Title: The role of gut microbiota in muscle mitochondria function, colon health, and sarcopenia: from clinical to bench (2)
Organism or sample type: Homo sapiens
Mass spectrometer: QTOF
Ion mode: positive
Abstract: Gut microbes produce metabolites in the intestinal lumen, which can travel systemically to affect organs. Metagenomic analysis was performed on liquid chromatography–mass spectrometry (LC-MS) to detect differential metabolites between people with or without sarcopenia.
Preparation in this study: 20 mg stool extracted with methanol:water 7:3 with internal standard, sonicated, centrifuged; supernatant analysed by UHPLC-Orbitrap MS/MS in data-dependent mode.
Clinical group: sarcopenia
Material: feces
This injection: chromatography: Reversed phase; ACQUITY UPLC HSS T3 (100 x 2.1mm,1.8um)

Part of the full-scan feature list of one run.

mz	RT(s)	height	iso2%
114.092	135	1.6e3	-
207.110	135	9.8e2	-
318.216	135	9.4e2	-
299.123	135	5.5e2	-
272.937	135	4.2e2	-
288.123	136	9.7e2	-
126.091	136	8.8e2	-
150.077	136	5.3e2	-
275.196	136	7.6e2	-
162.054	136	7.1e2	-
208.060	136	4.5e2	-
334.195	136	4.4e2	-
263.141	136	3.7e2	-
333.181	136	3.1e2	-
225.101	137	1.1e3	-
395.262	137	7.9e2	-
259.176	137	6.8e2	-
240.133	137	6.5e2	-
122.965	137	5.0e2	-
234.112	137	4.3e2	-
69.070	137	3.6e2	-
182.079	138	1.1e3	-
270.155	138	1.3e3	-
142.087	138	7.8e2	-
90.056	138	6.4e2	-
291.083	138	5.9e2	-
207.103	138	5.8e2	-
77.039	138	4.3e2	-
138.092	138	4.1e2	-
223.096	138	4.0e2	-
122.096	139	1.6e3	-
148.112	139	1.2e3	-
197.068	139	8.6e2	-
160.097	139	7.3e2	-
192.067	139	5.9e2	-
396.151	139	5.1e2	-
79.055	139	5.1e2	-
364.141	139	4.7e2	-
216.101	139	4.6e2	-
123.044	139	4.6e2	-
254.136	139	3.8e2	-
251.138	139	3.6e2	-
127.075	139	2.8e2	-
169.086	139	2.6e2	-
309.192	139	8.8e2	-
86.061	139	2.8e2	-
274.107	140	8.1e2	-
214.051	140	4.0e2	-
219.148	140	3.0e2	-
303.135	140	3.0e2	-
305.150	140	6.8e2	-
277.116	140	3.8e2	-
367.100	141	9.3e2	-
203.139	141	8.5e2	-
362.124	141	8.3e2	-
172.134	141	4.9e2	-
174.059	141	4.1e2	-
240.123	141	4.1e2	-
345.118	141	3.3e2	-
158.937	141	2.9e2	-
322.201	141	1.6e3	-
218.139	141	1.6e3	-
341.032	141	7.1e2	-
260.064	141	6.3e2	-
155.039	141	5.9e2	-
114.067	141	3.9e2	-
191.089	142	1.3e3	-
287.196	142	4.0e2	-
291.137	142	3.3e2	-
242.053	142	3.2e2	-
384.176	142	1.5e3	-
295.128	142	3.5e2	-
136.922	142	2.8e2	-
146.060	143	7.9e2	-
227.141	143	7.3e2	-
130.065	143	4.4e2	-
302.101	143	4.3e2	-
144.081	143	4.0e2	-
332.111	143	3.3e2	-
425.192	143	1.3e3	-
231.120	143	9.6e2	-
310.128	143	8.7e2	-
133.086	143	8.5e2	-
286.107	143	8.4e2	-
218.081	143	6.8e2	-
89.060	143	6.2e2	-
253.153	143	5.8e2	-
159.092	143	4.8e2	-
132.081	143	4.3e2	-
138.092	144	6.5e2	-
68.995	144	6.4e2	-
212.139	144	3.8e2	-
385.110	144	3.0e2	-
146.118	144	1.3e3	-
259.997	144	7.4e2	-
181.096	144	7.0e2	-
455.116	144	5.1e2	-
167.002	144	4.1e2	-
539.230	144	3.0e2	-
226.117	145	4.0e2	-
236.092	145	3.8e2	-
139.075	145	3.5e2	-
263.143	145	9.2e2	-
152.071	145	4.4e2	-
56.966	145	3.9e2	-
272.937	145	3.0e2	-
281.150	145	3.0e2	-
457.130	145	2.7e2	-
311.073	146	7.5e2	-
299.110	146	7.1e2	-
119.073	146	6.3e2	-
118.066	146	6.0e2	-
111.044	146	4.7e2	-
91.055	146	4.6e2	-
211.059	146	4.2e2	-
199.095	146	3.7e2	-
233.149	146	5.4e2	-
220.133	146	5.1e2	-
404.167	146	3.0e2	-
289.212	147	1.5e3	-
279.207	147	9.5e2	-
291.137	147	5.0e2	-
97.065	147	3.8e2	-
183.101	147	2.6e2	-
290.102	147	1.5e3	-
380.134	147	5.8e2	-
243.086	147	5.8e2	-
225.074	147	4.4e2	-
213.043	147	4.2e2	-
237.160	147	4.1e2	-
165.054	147	3.0e2	-
225.111	147	3.0e2	-
278.139	147	2.6e2	-
253.071	148	8.3e2	-
201.076	148	5.2e2	-
223.058	148	4.5e2	-
127.039	148	4.3e2	-
137.060	148	3.6e2	-
114.091	148	3.0e2	-
144.048	148	1.4e3	-
181.072	148	1.1e3	-
231.120	148	9.9e2	-
321.155	148	7.0e2	-
254.185	148	4.7e2	-
94.041	149	4.8e2	-
268.164	149	4.2e2	-
191.022	149	3.6e2	-
136.923	149	3.3e2	-
259.201	149	2.5e2	-
227.175	149	1.4e3	-
249.158	149	4.3e2	-
69.070	149	4.0e2	-
304.118	149	3.9e2	-
350.232	150	1.5e3	-
103.123	150	1.2e3	-
209.163	150	7.5e2	-
262.143	150	7.4e2	-
295.165	150	7.0e2	-
227.150	150	5.4e2	-
336.228	150	3.3e2	-
296.161	150	3.2e2	-
285.181	150	3.1e2	-
262.191	150	6.5e2	-
466.161	150	6.3e2	-
241.105	150	2.9e2	-
79.055	151	5.1e2	-
246.027	151	3.0e2	-
243.113	151	2.8e2	-
258.018	151	1.4e3	-
183.032	151	7.5e2	-
56.966	151	6.0e2	-
109.064	151	5.5e2	-
189.050	151	5.4e2	-
224.059	151	5.1e2	-
145.086	151	4.9e2	-
265.036	151	3.9e2	-
306.134	151	3.3e2	-
303.170	152	1.5e3	-
196.095	152	1.1e3	-
323.135	152	8.3e2	-
165.023	152	8.3e2	-
174.112	152	6.8e2	-
197.079	152	3.5e2	-
346.126	152	3.1e2	-
360.107	152	1.3e3	-
258.217	152	9.0e2	-
342.097	152	8.1e2	-
250.144	152	7.1e2	-
104.108	152	4.6e2	-
142.123	152	4.4e2	-
183.101	152	4.2e2	-
239.090	152	3.6e2	-
290.139	152	3.6e2	-
181.085	152	3.3e2	-
189.026	152	3.3e2	-
160.134	153	1.3e3	-
386.160	153	7.3e2	-
187.145	153	4.9e2	-
251.175	153	1.5e3	-
331.222	153	5.2e2	-
